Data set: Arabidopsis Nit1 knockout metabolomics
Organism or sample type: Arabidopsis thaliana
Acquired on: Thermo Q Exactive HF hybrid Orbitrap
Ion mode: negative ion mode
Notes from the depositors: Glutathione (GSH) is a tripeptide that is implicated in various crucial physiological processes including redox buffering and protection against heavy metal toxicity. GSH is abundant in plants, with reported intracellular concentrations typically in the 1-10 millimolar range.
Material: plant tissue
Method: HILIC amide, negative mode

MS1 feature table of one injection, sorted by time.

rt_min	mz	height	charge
8.30	509.162	4.7e5	-
8.30	632.205	4.2e5	-
8.30	535.153	3.6e5	-
8.30	471.076	3.1e5	-
8.31	476.134	2.1e6	-
8.31	477.148	1.6e6	1
8.31	515.162	1.4e6	1
8.31	306.084	3.1e5	-
8.32	521.173	2.4e6	-
8.32	281.088	2.2e6	1
8.32	491.162	2.1e6	1
8.32	96.778	1.6e6	-
8.32	623.205	1.4e6	1
8.32	96.780	8.2e5	-
8.32	85.277	5.9e5	-
8.32	101.026	5.2e5	-
8.32	505.178	4.0e5	-
8.32	289.057	3.5e5	-
8.32	489.147	3.3e5	-
8.33	377.086	3.7e6	1
8.33	160.061	2.7e6	-
8.33	508.161	1.6e6	-
8.33	663.200	1.6e6	1
8.33	549.168	1.0e6	-
8.33	261.073	8.6e5	-
8.33	431.104	6.2e5	-
8.33	729.232	4.9e5	-
8.33	544.153	4.1e5	-
8.33	303.072	4.0e5	-
8.33	583.129	4.0e5	-
8.33	241.012	3.2e5	-
8.33	357.104	3.0e5	-
8.34	502.178	2.2e6	1
8.34	311.099	2.0e6	-
8.34	513.146	3.4e5	-
8.34	160.061	4.5e6	1
8.35	588.156	6.0e5	1
8.36	135.029	2.1e6	-
8.36	192.069	1.1e6	-
8.36	345.083	7.8e5	1
8.36	233.030	6.1e5	-
8.36	133.042	6.1e5	-
8.36	385.099	3.3e5	-
8.37	274.057	4.3e5	-
8.37	355.107	3.0e5	-
8.38	226.039	1.6e6	1
8.39	313.114	4.6e6	1
8.39	359.120	3.2e6	1
8.39	376.110	3.0e6	1
8.39	174.040	1.7e6	1
8.39	479.162	5.4e5	1
8.39	538.178	4.9e5	1
8.39	447.136	4.9e5	1
8.39	460.092	4.0e5	-
8.39	218.030	3.4e5	-
8.41	531.205	1.5e6	1
8.41	503.210	6.7e5	1
8.41	219.051	3.1e5	1
8.41	129.018	9.2e5	-
8.41	171.077	6.5e5	1
8.41	105.018	6.1e5	-
8.41	274.066	3.3e5	-
8.43	164.038	8.0e5	-
8.44	300.057	9.5e5	-
8.44	579.179	7.0e5	-
8.44	252.084	5.5e5	-
8.44	374.094	4.6e5	-
8.44	403.110	4.1e5	-
8.44	230.039	3.7e5	-
8.44	236.077	3.1e5	-
8.45	146.058	1.8e6	-
8.45	203.103	1.4e6	1
8.45	190.071	7.9e5	-
8.45	247.094	6.9e5	1
8.45	204.051	6.9e5	-
8.45	292.068	5.7e5	-
8.45	192.022	5.5e5	1
8.45	213.049	4.4e5	-
8.45	335.062	4.0e5	-
8.45	281.088	3.1e5	-
8.46	487.179	2.5e6	1
8.46	89.023	1.6e6	-
8.46	193.035	9.9e5	-
8.46	587.161	7.0e5	-
8.46	329.087	5.9e5	-
8.46	88.987	5.0e5	-
8.46	229.083	4.8e5	-
8.46	158.045	4.1e5	-
8.46	175.060	3.4e5	-
8.47	459.184	2.5e6	1
8.47	71.012	1.6e6	-
8.47	163.060	1.6e6	-
8.47	144.582	1.4e6	-
8.47	145.542	1.3e6	-
8.47	164.071	7.9e5	-
8.47	208.057	7.7e5	-
8.47	275.089	5.7e5	-
8.47	85.028	4.1e5	-
8.47	154.998	3.2e5	-
8.47	302.101	4.2e6	1
8.47	242.080	1.0e6	-
8.47	457.168	8.6e5	-
8.47	61.260	8.0e5	-
8.47	194.049	5.9e5	-
8.47	61.261	4.3e5	-
8.47	78.958	3.8e5	-
8.48	109.040	3.4e6	-
8.48	513.146	6.6e5	-
8.48	101.071	2.6e6	-
8.48	125.035	1.7e6	-
8.48	142.951	1.1e6	-
8.48	147.218	1.0e6	-
8.48	142.949	6.8e5	-
8.48	147.220	6.8e5	-
8.49	98.024	2.6e6	-
8.49	74.023	2.4e6	-
8.49	84.044	1.1e6	-
8.50	116.034	4.1e6	-
8.51	381.079	2.1e6	-
8.51	187.072	4.0e6	-
8.51	84.269	1.7e6	-
8.51	84.271	7.9e5	-
8.51	342.000	6.3e5	-
8.52	72.008	4.3e6	-
8.52	366.090	2.8e6	1
8.52	232.979	2.2e6	-
8.52	432.150	9.5e5	-
8.52	421.098	7.3e5	-
8.52	227.023	5.2e5	-
8.53	115.014	3.8e6	-
8.53	133.037	7.7e5	-
8.53	417.067	3.6e5	-
8.53	359.120	3.1e5	-
8.54	158.020	2.4e6	-
8.54	291.070	9.5e5	-
8.54	165.030	3.1e5	-
8.55	105.031	4.1e5	-
8.55	309.069	3.1e5	-
8.56	275.041	3.7e6	1
8.56	341.095	3.7e6	1
8.56	241.047	2.7e6	-
8.56	176.044	2.1e6	-
8.56	233.030	1.3e6	-
8.56	238.043	1.2e6	-
8.56	301.020	1.1e6	1
8.56	367.074	1.1e6	-
8.56	385.122	1.1e6	-
8.56	145.013	1.0e6	-
8.56	87.775	9.2e5	-
8.56	371.106	9.1e5	-
8.56	209.030	9.1e5	-
8.56	111.008	7.4e5	-
8.56	355.111	6.7e5	-
8.56	291.036	6.5e5	-
8.56	276.036	6.4e5	-
8.56	205.035	5.3e5	-
8.56	184.025	4.9e5	-
8.56	489.169	4.4e5	-
8.56	273.025	4.3e5	-
8.56	204.051	4.3e5	-
8.56	472.074	4.2e5	-
8.56	87.777	4.2e5	-
8.56	136.990	4.1e5	-
8.56	168.990	3.7e5	-
8.56	274.057	3.7e5	-
8.56	289.020	3.6e5	-
8.56	249.062	3.3e5	-
8.56	203.039	3.3e5	-
8.56	383.105	3.3e5	-
8.56	413.117	3.3e5	-
8.56	127.003	3.1e5	-
8.56	293.052	3.0e5	-
8.56	221.030	4.5e6	1
8.56	221.066	3.8e6	1
8.56	163.024	2.6e6	1
8.56	235.046	2.3e6	1
8.56	373.084	2.2e6	1
8.56	209.012	1.6e6	-
8.56	319.031	1.3e6	-
8.56	265.057	1.2e6	-
8.56	118.997	1.1e6	-
8.56	197.989	9.2e5	-
8.56	133.008	7.6e5	-
8.56	389.058	7.5e5	-
8.56	117.018	6.5e5	-
8.56	225.004	6.5e5	-
8.56	234.025	5.8e5	-
8.56	217.083	5.4e5	-
8.56	103.002	5.2e5	-
8.56	363.021	4.3e5	-
8.56	232.932	4.2e5	-
8.56	119.034	4.0e5	-
8.56	99.008	4.0e5	-
8.56	248.078	3.9e5	-
8.56	345.045	3.9e5	-
8.56	549.139	3.8e5	-
8.56	278.069	3.3e5	-
8.56	214.986	3.2e5	-
8.56	344.110	3.2e5	-
8.56	112.984	3.2e5	-
8.56	353.037	3.1e5	-
8.56	520.165	3.0e5	-
8.58	131.034	3.5e6	-
8.58	182.996	3.0e6	-
8.58	331.089	6.0e5	-
8.58	361.099	3.1e5	-
8.58	203.019	3.0e5	-
8.59	332.084	4.7e5	-
8.60	518.167	3.4e5	-
8.60	148.061	1.5e6	-
8.60	173.008	1.4e6	-
8.60	254.982	1.4e6	-
8.60	72.992	1.2e6	-
8.60	329.083	1.2e6	-
8.60	210.070	9.3e5	-
8.60	75.007	9.1e5	-
8.60	269.027	9.0e5	-
8.60	401.142	8.7e5	-
8.60	248.023	4.9e5	-
8.60	96.008	4.6e5	-
8.60	207.039	3.6e5	-
8.60	269.088	3.5e5	-
8.60	110.984	3.1e5	-
8.60	144.029	3.1e5	-
8.61	301.056	7.3e5	-
8.61	415.085	3.8e5	-
8.62	111.019	2.0e6	-
8.62	70.028	1.3e6	-
8.62	71.024	6.6e5	-
8.62	131.458	4.6e5	-
8.62	143.045	3.5e5	-
8.63	285.082	3.0e6	-
8.63	71.012	2.0e6	-
8.63	89.023	1.9e6	-
8.63	186.051	1.7e6	-
8.63	517.164	1.3e6	-
8.63	88.987	1.2e6	-
8.63	266.071	8.1e5	-
8.63	129.232	7.8e5	-
8.63	194.049	7.8e5	-
8.63	180.059	7.5e5	-
8.63	130.632	6.8e5	-
8.63	154.998	6.2e5	-
8.63	194.041	4.6e5	-
8.63	271.010	4.2e5	-
8.63	100.932	4.0e5	-
8.63	96.968	3.9e5	-
8.63	129.018	3.1e6	-
8.63	336.094	1.9e6	-
8.63	108.011	1.8e6	-
8.63	150.022	1.7e6	-
8.63	300.081	1.5e6	-
8.63	188.056	1.4e6	-
8.63	194.012	1.3e6	-
8.63	404.105	1.2e6	-
8.63	224.056	1.0e6	-
8.63	277.104	9.9e5	-
8.63	174.040	9.0e5	-
8.63	237.044	7.1e5	-
8.63	387.115	5.6e5	-
8.63	175.060	5.0e5	-
8.63	120.011	4.2e5	-
8.64	91.002	2.1e6	-
8.64	497.121	4.9e5	-
8.64	313.115	4.6e5	-
8.64	325.114	6.4e5	-
8.64	274.057	6.2e5	-
8.64	148.224	6.1e5	-
8.64	262.076	3.5e5	-
8.65	488.163	4.6e6	1
8.65	292.068	2.6e6	-
8.65	175.024	1.2e6	-
8.65	215.032	1.0e6	-
8.65	151.076	7.7e5	-
8.65	105.074	7.7e5	-
8.65	146.530	7.5e5	-
8.65	337.063	4.7e5	-
8.65	228.051	4.5e5	-
8.66	315.081	3.6e6	-
8.66	147.042	3.4e6	-
8.66	143.912	9.8e5	-
8.66	331.055	8.8e5	-
8.66	148.057	8.2e5	-
8.66	145.559	7.3e5	-
8.66	598.095	7.0e5	-
8.66	148.225	9.4e5	-
8.66	383.114	4.4e5	-
8.67	71.012	8.3e5	-
8.68	180.981	3.8e6	-
8.68	173.056	3.4e6	-
8.68	99.008	7.8e5	-
8.68	316.085	4.6e5	-
8.68	320.099	3.2e5	-
8.68	273.025	3.2e5	-
8.68	355.034	3.1e5	-
8.68	286.974	3.1e5	-
8.69	114.055	4.0e5	-
8.69	316.068	7.0e5	-
8.69	161.008	5.0e5	-
8.69	247.046	3.2e5	-
8.70	87.007	2.0e6	-
8.70	280.104	2.0e6	-
8.70	321.142	1.1e6	-
8.70	343.124	8.2e5	-
8.70	217.083	7.1e5	-
8.70	286.105	5.9e5	-
8.70	111.008	5.8e5	-
8.70	219.051	5.2e5	-
8.70	218.067	4.9e5	-
8.70	223.046	4.9e5	-
8.70	133.019	4.7e5	-
8.70	85.028	4.7e5	-
8.70	219.098	4.6e5	-
8.70	311.099	4.5e5	-
8.70	232.931	3.9e5	-
8.70	179.996	3.4e5	-
8.70	205.035	3.3e5	-
8.70	216.051	3.1e5	-
8.71	349.184	4.8e6	1
8.71	193.035	2.8e6	-
8.71	283.049	1.3e6	-
8.71	227.115	1.1e6	-
8.71	118.997	6.6e5	-
8.71	371.166	5.5e5	-
8.71	133.007	5.1e5	-
8.71	165.031	4.8e5	-
8.71	259.057	4.3e5	-
8.71	239.023	4.2e5	-
8.71	175.085	3.3e5	-
8.71	116.034	3.1e5	-
8.72	248.078	2.6e6	1
8.72	278.052	2.4e6	1
8.72	516.205	1.7e6	1
8.72	158.045	1.1e6	-
8.72	263.060	8.3e5	1
8.72	180.059	6.6e5	-
8.72	96.044	6.4e5	-
8.72	133.018	4.8e5	-
8.72	259.066	4.4e5	-
8.72	165.046	3.9e5	-
8.72	320.063	3.6e5	-
8.72	218.030	3.2e5	-
8.72	100.932	3.1e5	-
8.73	267.072	2.4e6	1
8.73	208.054	1.2e6	-
8.73	192.022	1.0e6	1
8.73	242.052	9.5e5	-
8.73	232.046	7.8e5	-
8.73	604.174	6.1e5	-
8.73	165.079	4.2e5	-
8.73	231.023	3.6e5	-
8.73	190.035	3.3e5	-
8.73	98.024	3.1e5	-
8.74	579.179	6.0e5	1
8.74	162.076	4.4e5	-
8.74	556.165	1.1e6	1
8.74	507.157	8.9e5	-
8.76	161.045	8.9e5	-
8.76	537.168	3.8e5	-
8.76	403.055	3.4e5	-
8.77	234.062	3.5e5	-
8.77	128.034	2.5e6	-
8.77	117.018	6.6e5	-
8.77	475.131	3.7e5	1
8.77	403.110	3.6e5	-
8.80	219.098	1.2e6	1
8.80	387.115	3.4e6	1
8.80	267.072	2.4e6	1
8.80	435.136	1.5e6	1
8.80	341.109	1.2e6	1
8.80	401.142	7.1e5	1
8.80	278.088	5.4e5	-
8.80	251.077	4.8e5	-
8.80	416.142	4.1e5	-
8.80	473.163	4.1e5	-
8.81	101.023	1.7e6	1
8.82	145.061	4.5e6	1
8.82	269.088	3.5e6	-
8.82	104.034	3.4e6	1
8.82	118.050	1.1e6	-
8.82	133.049	8.5e5	-
8.82	112.984	7.2e5	-
8.82	210.070	5.4e5	1
8.82	113.023	5.3e5	-
8.83	163.060	3.0e6	1
8.83	124.983	2.8e6	-
8.83	239.077	2.2e6	1
8.83	105.018	1.6e6	1
8.83	113.034	1.1e6	-
8.83	405.109	4.6e5	-
8.83	250.093	3.8e5	-
8.84	171.006	2.1e6	1
8.84	160.061	4.5e5	-
8.85	224.077	1.1e6	1
8.85	100.039	4.7e5	-
8.86	404.105	3.4e6	-
8.86	255.106	1.7e6	1
8.86	201.135	1.7e6	1
8.86	228.036	1.0e6	-
8.86	105.018	8.5e5	-
